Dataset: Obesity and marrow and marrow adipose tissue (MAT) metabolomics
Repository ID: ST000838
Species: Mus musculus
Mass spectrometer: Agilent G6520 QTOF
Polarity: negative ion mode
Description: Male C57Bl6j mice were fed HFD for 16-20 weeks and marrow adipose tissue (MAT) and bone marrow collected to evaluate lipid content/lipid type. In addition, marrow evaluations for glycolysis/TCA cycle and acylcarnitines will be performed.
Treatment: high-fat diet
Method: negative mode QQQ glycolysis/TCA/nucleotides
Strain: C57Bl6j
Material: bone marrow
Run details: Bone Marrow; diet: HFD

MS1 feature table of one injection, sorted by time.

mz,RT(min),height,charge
143.001,11.35,2.0e3,-
154.946,11.36,1.3e3,-
518.775,11.43,1.3e3,-
671.470,11.46,2.4e3,1
673.486,11.46,1.7e3,1
164.987,11.46,1.5e3,-
673.481,11.48,1.8e3,1
267.077,11.48,1.6e3,-
282.894,11.48,1.4e3,-
478.739,11.50,1.5e3,-
246.971,11.51,6.2e3,-
334.899,11.53,1.3e3,-
271.006,11.55,4.0e3,-
673.235,11.55,1.9e3,-
346.855,11.56,1.3e3,-
357.034,11.60,3.3e3,1
304.930,11.60,2.6e3,-
306.923,11.60,1.6e3,-
164.992,11.60,1.3e3,-
958.523,11.61,3.4e3,2
247.040,11.61,2.6e3,-
228.992,11.61,1.5e3,-
268.942,11.61,1.5e3,-
113.027,11.61,1.4e3,-
250.991,11.63,1.9e3,-
957.514,11.63,1.7e3,2
226.978,11.65,3.0e3,-
572.118,11.66,4.3e3,1
131.083,11.71,1.4e3,-
595.142,11.73,1.3e3,-
360.829,11.76,1.3e3,-
426.798,11.76,1.2e3,-
262.936,11.78,2.7e3,-
549.091,11.78,1.4e3,-
344.866,11.81,1.8e3,-
227.103,11.81,1.6e3,-
286.906,11.83,2.7e3,-
453.109,11.83,2.5e3,1
244.907,11.83,1.3e3,-
320.832,11.85,1.8e3,-
254.860,11.85,1.7e3,-
302.869,11.85,1.5e3,-
322.829,11.85,1.3e3,-
119.035,11.85,1.3e3,-
298.849,11.85,1.3e3,-
380.788,11.85,1.3e3,-
436.755,11.85,1.3e3,-
203.058,11.86,4.5e3,1
204.914,11.86,3.6e3,-
272.827,11.86,1.6e3,-
378.793,11.86,1.3e3,-
486.756,11.86,1.3e3,-
274.822,11.90,1.4e3,-
262.873,11.91,2.5e3,-
143.000,11.91,1.5e3,-
368.838,11.91,1.3e3,-
249.976,11.93,1.5e3,-
108.902,11.93,1.2e3,-
214.868,11.94,1.5e3,-
345.863,11.96,1.2e3,-
271.928,11.99,2.8e3,-
327.891,11.99,1.7e3,-
287.903,11.99,1.7e3,-
464.909,11.99,1.5e3,-
269.932,12.01,4.5e3,-
462.911,12.01,2.2e3,-
259.977,12.01,2.1e3,-
446.934,12.01,1.7e3,-
317.937,12.01,1.5e3,-
249.971,12.01,1.4e3,-
275.953,12.03,1.3e3,-
227.948,12.04,4.5e3,-
404.953,12.04,4.3e3,-
581.956,12.04,2.0e3,-
406.949,12.04,1.8e3,-
213.969,12.06,4.8e3,-
508.019,12.06,2.9e3,-
229.943,12.06,2.1e3,-
388.974,12.08,3.8e3,-
194.005,12.08,2.5e3,-
476.924,12.08,1.8e3,-
460.946,12.08,1.5e3,-
903.467,12.09,3.2e3,2
214.033,12.09,3.0e3,-
285.911,12.09,1.7e3,-
283.947,12.09,1.6e3,-
699.034,12.09,1.5e3,-
243.955,12.09,1.3e3,-
191.987,12.11,5.2e3,-
402.989,12.11,3.1e3,1
572.131,12.11,2.7e3,1
597.943,12.11,1.9e3,-
348.990,12.11,1.8e3,-
579.991,12.11,1.4e3,-
663.037,12.11,1.2e3,-
347.994,12.13,2.3e3,-
677.052,12.13,1.6e3,1
134.895,12.13,1.5e3,-
559.981,12.13,1.3e3,-
88.041,12.14,6.2e3,-
